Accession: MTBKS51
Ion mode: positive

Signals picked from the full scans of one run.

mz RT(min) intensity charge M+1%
686.634 15.68 6.8e1 - -
419.328 15.68 5.9e1 - -
286.901 15.68 5.3e1 - -
639.646 15.68 5.0e1 - -
412.379 15.68 5.0e1 - -
556.564 15.69 6.7e1 - -
666.570 15.69 5.9e1 - -
458.353 15.69 4.2e1 - -
101.509 15.69 4.2e1 - -
382.336 15.69 3.8e1 - -
679.674 15.69 3.5e1 - -
385.351 15.69 3.3e1 - -
568.461 15.69 8.1e1 - -
610.509 15.69 7.6e1 - -
384.347 15.69 6.6e1 - -
541.430 15.69 6.0e1 - -
494.800 15.69 4.3e1 - -
621.595 15.70 1.1e2 - -
699.585 15.70 6.3e1 - -
659.497 15.70 6.2e1 - -
707.489 15.70 4.6e1 - -
367.308 15.70 4.5e1 - -
431.335 15.70 4.5e1 - -
395.334 15.70 3.6e1 - -
631.580 15.71 1.1e2 - -
473.364 15.71 8.1e1 - -
426.398 15.71 7.0e1 - -
499.383 15.71 6.6e1 - -
394.337 15.71 6.1e1 - -
673.630 15.71 4.6e1 - -
458.361 15.71 3.8e1 - -
445.318 15.72 1.1e2 - -
658.608 15.72 1.1e2 - -
625.622 15.72 7.9e1 - -
442.431 15.72 6.7e1 - -
420.342 15.72 5.6e1 - -
672.508 15.72 4.8e1 - -
273.167 15.72 4.7e1 - -
598.613 15.72 4.5e1 - -
716.683 15.72 4.4e1 - -
760.564 15.72 4.1e1 - -
555.557 15.73 1.3e2 - -
662.634 15.73 1.1e2 1 62
670.580 15.73 1.0e2 - -
543.452 15.73 9.8e1 - -
528.529 15.73 8.3e1 - -
145.960 15.73 7.0e1 - -
427.382 15.73 6.6e1 - -
669.593 15.73 4.8e1 - -
573.494 15.74 1.5e2 - -
481.441 15.74 1.4e2 - -
505.439 15.74 1.3e2 - -
451.386 15.74 9.5e1 - -
435.356 15.74 9.4e1 - -
613.528 15.74 8.3e1 - -
542.550 15.74 6.6e1 - -
409.349 15.74 6.2e1 - -
428.411 15.74 5.8e1 - -
678.231 15.74 5.5e1 - -
402.289 15.74 3.8e1 - -
751.480 15.74 3.4e1 - -
241.884 15.74 3.4e1 - -
585.497 15.75 9.7e1 - -
500.505 15.75 8.7e1 - -
282.276 15.75 6.2e1 - -
611.522 15.75 5.5e1 - -
432.343 15.75 3.6e1 - -
541.535 15.75 1.2e2 - -
450.402 15.75 1.1e2 - -
455.431 15.75 7.7e1 - -
655.582 15.75 5.9e1 - -
716.665 15.75 5.2e1 - -
710.610 15.75 5.1e1 - -
353.278 15.75 4.4e1 - -
458.465 15.75 4.0e1 - -
502.426 15.76 1.1e2 - -
672.620 15.76 1.1e2 - -
514.517 15.76 9.3e1 - -
629.559 15.76 9.1e1 - -
411.354 15.76 8.3e1 - -
434.371 15.76 7.0e1 - -
726.632 15.76 6.5e1 - -
472.378 15.76 5.7e1 - -
393.317 15.76 4.7e1 - -
398.356 15.76 4.0e1 - -
464.411 15.77 1.5e2 - -
541.542 15.77 1.2e2 - -
487.372 15.77 1.1e2 - -
469.445 15.77 9.2e1 - -
515.420 15.77 8.9e1 - -
657.568 15.77 8.5e1 - -
461.367 15.77 8.4e1 - -
645.582 15.77 8.4e1 - -
489.411 15.77 7.8e1 - -
659.612 15.77 6.9e1 - -
790.569 15.77 5.8e1 - -
689.654 15.77 5.0e1 - -
691.667 15.77 4.6e1 - -
375.266 15.77 3.8e1 - -
517.436 15.78 1.1e2 - -
